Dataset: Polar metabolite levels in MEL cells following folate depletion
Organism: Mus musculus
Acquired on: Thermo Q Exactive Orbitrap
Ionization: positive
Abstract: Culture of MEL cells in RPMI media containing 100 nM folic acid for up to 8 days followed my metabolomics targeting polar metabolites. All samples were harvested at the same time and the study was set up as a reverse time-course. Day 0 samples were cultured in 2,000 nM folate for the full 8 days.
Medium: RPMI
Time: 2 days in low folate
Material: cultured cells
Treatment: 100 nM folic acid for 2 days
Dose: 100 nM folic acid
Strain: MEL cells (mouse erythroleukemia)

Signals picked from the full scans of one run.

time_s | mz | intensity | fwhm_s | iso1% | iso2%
302 | 290.134 | 1.6e5 | 58 | - | -
302 | 269.135 | 1.3e5 | 22 | - | -
303 | 166.079 | 1.0e5 | 7 | - | -
305 | 254.124 | 6.7e5 | 19 | 11 | -
305 | 253.117 | 4.5e5 | 19 | - | -
305 | 270.119 | 3.2e5 | 20 | - | -
305 | 335.192 | 2.1e5 | 67 | - | -
305 | 789.616 | 8.7e4 | 9 | - | -
305 | 342.227 | 7.0e4 | 22 | - | -
306 | 204.087 | 2.6e5 | 23 | - | -
306 | 136.087 | 9.6e4 | 12 | - | -
306 | 154.097 | 8.7e4 | 16 | - | -
307 | 212.149 | 1.3e5 | 23 | - | -
307 | 189.073 | 1.1e5 | 16 | - | -
307 | 155.056 | 1.1e5 | 26 | - | -
307 | 145.097 | 8.7e4 | 10 | - | -
309 | 103.955 | 8.7e4 | 43 | - | -
309 | 163.133 | 8.4e4 | 46 | - | -
309 | 138.102 | 7.4e4 | 13 | - | -
310 | 155.081 | 9.2e4 | 29 | - | -
315 | 120.102 | 1.3e5 | 16 | - | -
315 | 127.123 | 1.0e5 | 17 | - | -
315 | 110.035 | 8.4e4 | 15 | - | -
315 | 229.101 | 7.8e4 | 17 | - | -
315 | 648.461 | 7.5e4 | 22 | - | -
315 | 227.102 | 7.2e4 | 20 | - | -
315 | 455.188 | 1.9e5 | 13 | 25 | -
316 | 137.046 | 8.6e5 | 19 | - | -
316 | 276.195 | 5.8e5 | 259 | - | -
316 | 157.133 | 5.0e5 | 328 | - | -
316 | 187.120 | 2.1e5 | 13 | - | -
316 | 188.092 | 1.3e5 | 55 | - | -
316 | 308.117 | 1.1e5 | 30 | 36 | -
316 | 250.079 | 8.5e4 | 4 | - | -
316 | 155.118 | 7.3e4 | 20 | - | -
316 | 136.021 | 6.8e4 | 23 | - | -
319 | 73.076 | 3.4e5 | 7 | - | -
319 | 140.082 | 2.5e5 | 7 | - | -
319 | 137.082 | 2.2e5 | 6 | - | -
319 | 152.082 | 1.1e5 | 6 | - | -
319 | 182.103 | 1.1e5 | 15 | - | -
319 | 163.098 | 1.1e5 | 13 | - | -
319 | 145.097 | 9.9e4 | 10 | - | -
319 | 138.066 | 8.9e4 | 9 | - | -
319 | 164.044 | 8.8e4 | 14 | - | -
321 | 228.098 | 7.9e5 | 20 | - | -
321 | 383.399 | 6.6e5 | 35 | 26 | -
321 | 85.076 | 4.0e5 | 6 | - | -
321 | 98.071 | 3.0e5 | 6 | - | -
321 | 126.103 | 1.2e5 | 12 | - | -
321 | 364.136 | 1.1e5 | 55 | - | -
321 | 200.128 | 7.7e4 | 22 | - | -
321 | 195.088 | 6.9e4 | 12 | - | -
322 | 330.059 | 1.5e5 | 63 | - | -
322 | 186.149 | 1.4e5 | 239 | - | -
322 | 234.144 | 1.2e5 | 48 | - | -
322 | 200.092 | 6.9e4 | 22 | - | -
323 | 132.095 | 1.0e5 | 9 | - | -
325 | 123.040 | 7.1e4 | 19 | - | -
325 | 156.138 | 6.9e4 | 20 | - | -
325 | 273.157 | 1.4e5 | 11 | - | -
326 | 143.154 | 3.3e5 | 268 | - | -
326 | 174.998 | 1.9e5 | 127 | - | -
326 | 268.140 | 7.4e4 | 13 | - | -
328 | 112.087 | 3.9e5 | 9 | - | -
328 | 140.082 | 3.4e5 | 6 | - | -
328 | 173.092 | 2.9e5 | 20 | - | -
328 | 101.071 | 2.1e5 | 6 | - | -
328 | 166.097 | 1.9e5 | 40 | - | -
328 | 156.077 | 1.5e5 | 30 | - | -
328 | 126.066 | 1.4e5 | 17 | - | -
328 | 216.058 | 1.2e5 | 22 | - | -
328 | 246.134 | 1.1e5 | 25 | - | -
328 | 127.087 | 1.1e5 | 28 | - | -
328 | 114.055 | 1.1e5 | 35 | - | -
328 | 142.123 | 9.8e4 | 51 | - | -
328 | 260.124 | 8.1e4 | 4 | - | -
328 | 91.743 | 7.4e4 | 10 | - | -
328 | 155.118 | 7.1e4 | 10 | - | -
328 | 261.121 | 6.9e4 | 48 | - | -
329 | 189.087 | 1.3e5 | 52 | - | -
329 | 228.123 | 1.2e5 | 61 | - | -
329 | 212.091 | 1.1e5 | 16 | - | -
329 | 747.572 | 1.0e5 | 19 | - | -
329 | 144.102 | 9.4e4 | 22 | - | -
329 | 707.540 | 9.3e4 | 23 | - | -
329 | 806.568 | 8.7e4 | 13 | - | -
329 | 342.169 | 8.4e4 | 13 | - | -
329 | 648.461 | 8.3e4 | 16 | - | -
329 | 201.087 | 7.7e4 | 29 | - | -
329 | 773.588 | 7.6e4 | 10 | - | -
331 | 209.092 | 5.3e5 | 17 | - | -
331 | 234.077 | 3.5e5 | 216 | - | -
331 | 346.160 | 2.1e5 | 22 | - | -
331 | 237.196 | 1.6e5 | 92 | - | -
331 | 139.113 | 1.5e5 | 9 | - | -
331 | 111.055 | 1.1e5 | 20 | - | -
331 | 132.142 | 1.0e5 | 9 | - | -
331 | 383.217 | 9.8e4 | 9 | - | -
331 | 211.200 | 9.7e4 | 72 | - | -
331 | 570.457 | 9.1e4 | 9 | - | -
331 | 323.145 | 8.5e4 | 3 | - | -
331 | 814.630 | 8.1e4 | 13 | - | -
331 | 809.586 | 7.4e4 | 11 | - | -
331 | 257.151 | 7.3e4 | 9 | - | -
331 | 705.524 | 6.9e4 | 14 | - | -
332 | 176.066 | 3.5e5 | 17 | - | -
332 | 252.102 | 2.5e5 | 19 | - | -
332 | 83.060 | 1.3e5 | 40 | - | -
332 | 158.117 | 1.2e5 | 62 | - | -
332 | 768.588 | 9.2e4 | 24 | - | -
332 | 270.112 | 8.4e4 | 4 | - | -
332 | 184.133 | 7.6e4 | 10 | - | -
332 | 258.108 | 7.6e4 | 14 | - | -
332 | 294.181 | 7.5e4 | 11 | - | -
332 | 284.331 | 7.2e4 | 7 | - | -
332 | 154.085 | 6.8e4 | 11 | - | -
333 | 243.170 | 3.5e5 | 23 | - | -
333 | 138.122 | 1.8e5 | 16 | - | -
333 | 168.138 | 1.7e5 | 294 | - | -
333 | 250.051 | 1.4e5 | 4 | - | -
333 | 141.123 | 1.2e5 | 13 | - | -
333 | 810.597 | 1.0e5 | 11 | - | -
333 | 720.586 | 1.0e5 | 22 | - | -
333 | 775.639 | 1.0e5 | 11 | - | -
333 | 780.551 | 9.1e4 | 14 | - | -
333 | 692.557 | 8.9e4 | 14 | - | -
333 | 157.170 | 8.5e4 | 46 | - | -
333 | 329.142 | 8.3e4 | 4 | - | -
334 | 469.436 | 2.5e5 | 16 | 38 | -
334 | 369.213 | 7.9e4 | 24 | - | -
335 | 88.076 | 9.1e5 | 269 | - | -
335 | 221.092 | 4.3e5 | 19 | - | -
335 | 370.233 | 3.3e5 | 16 | - | -
335 | 133.099 | 1.7e5 | 17 | - | -
335 | 576.410 | 1.2e5 | 92 | - | -
335 | 332.145 | 1.1e5 | 23 | - | -
335 | 211.169 | 9.6e4 | 36 | - | -
335 | 255.145 | 8.6e4 | 20 | - | -
335 | 141.066 | 7.6e4 | 9 | - | -
335 | 814.687 | 7.5e4 | 26 | - | -
335 | 311.185 | 7.5e4 | 6 | - | -
335 | 283.190 | 7.1e4 | 13 | - | -
335 | 127.087 | 7.0e4 | 11 | - | -
336 | 130.050 | 8.7e5 | 7 | - | -
336 | 91.743 | 8.8e4 | 23 | - | -
336 | 269.124 | 7.9e4 | 17 | - | -
336 | 143.081 | 7.7e4 | 9 | - | -
336 | 377.203 | 7.5e4 | 17 | - | -
336 | 256.227 | 7.4e4 | 7 | - | -
338 | 194.084 | 4.0e5 | 56 | - | -
338 | 132.107 | 3.3e5 | 14 | - | -
338 | 162.067 | 1.7e5 | 14 | - | -
338 | 308.043 | 1.1e5 | 23 | - | -
338 | 766.535 | 8.7e4 | 10 | - | -
338 | 371.237 | 7.0e4 | 13 | - | -
339 | 281.085 | 2.8e5 | 14 | - | -
339 | 372.238 | 2.4e5 | 263 | - | -
339 | 297.058 | 1.9e5 | 212 | - | -
339 | 144.138 | 1.8e5 | 96 | - | -
339 | 183.149 | 1.5e5 | 149 | - | -
339 | 251.981 | 1.3e5 | 33 | - | -
339 | 277.199 | 1.3e5 | 74 | - | -
339 | 245.222 | 1.2e5 | 14 | - | -
339 | 128.045 | 9.7e4 | 16 | - | -
339 | 756.551 | 9.7e4 | 22 | - | -
339 | 120.065 | 7.0e4 | 17 | - | -
339 | 570.457 | 7.0e4 | 6 | - | -
341 | 210.196 | 6.5e5 | 182 | - | -
341 | 260.149 | 7.3e4 | 4 | - | -
341 | 160.152 | 7.2e4 | 35 | - | -
342 | 148.097 | 8.6e4 | 10 | - | -
342 | 184.133 | 8.5e4 | 9 | - | -
342 | 344.316 | 7.4e4 | 13 | - | -
342 | 308.091 | 7.3e4 | 40 | - | -
344 | 84.056 | 1.0e5 | 13 | - | -
344 | 212.164 | 1.0e5 | 53 | - | -
344 | 229.154 | 6.7e4 | 7 | - | -
345 | 162.068 | 3.6e5 | 21 | - | -
346 | 344.163 | 3.7e5 | 30 | 18 | -
346 | 647.458 | 1.6e5 | 86 | - | -
346 | 88.050 | 1.3e5 | 13 | - | -
346 | 286.212 | 9.1e4 | 13 | - | -
346 | 262.165 | 6.9e4 | 4 | - | -
348 | 290.123 | 9.5e4 | 37 | - | -
348 | 326.196 | 7.9e4 | 4 | - | -
348 | 703.573 | 7.9e4 | 6 | - | -
348 | 142.122 | 7.5e4 | 6 | - | -
348 | 202.034 | 7.1e4 | 9 | - | -
348 | 212.091 | 6.7e4 | 7 | - | -
349 | 186.196 | 9.8e4 | 49 | - | -
349 | 648.461 | 7.4e4 | 6 | - | -
351 | 183.168 | 1.4e5 | 162 | - | -
351 | 748.610 | 7.7e4 | 6 | - | -
351 | 126.102 | 7.3e4 | 20 | - | -
351 | 418.047 | 7.0e4 | 4 | - | -
352 | 85.076 | 2.3e5 | 6 | - | -
352 | 254.175 | 8.7e4 | 9 | - | -
352 | 100.112 | 8.1e4 | 9 | - | -
352 | 281.174 | 7.2e4 | 9 | - | -
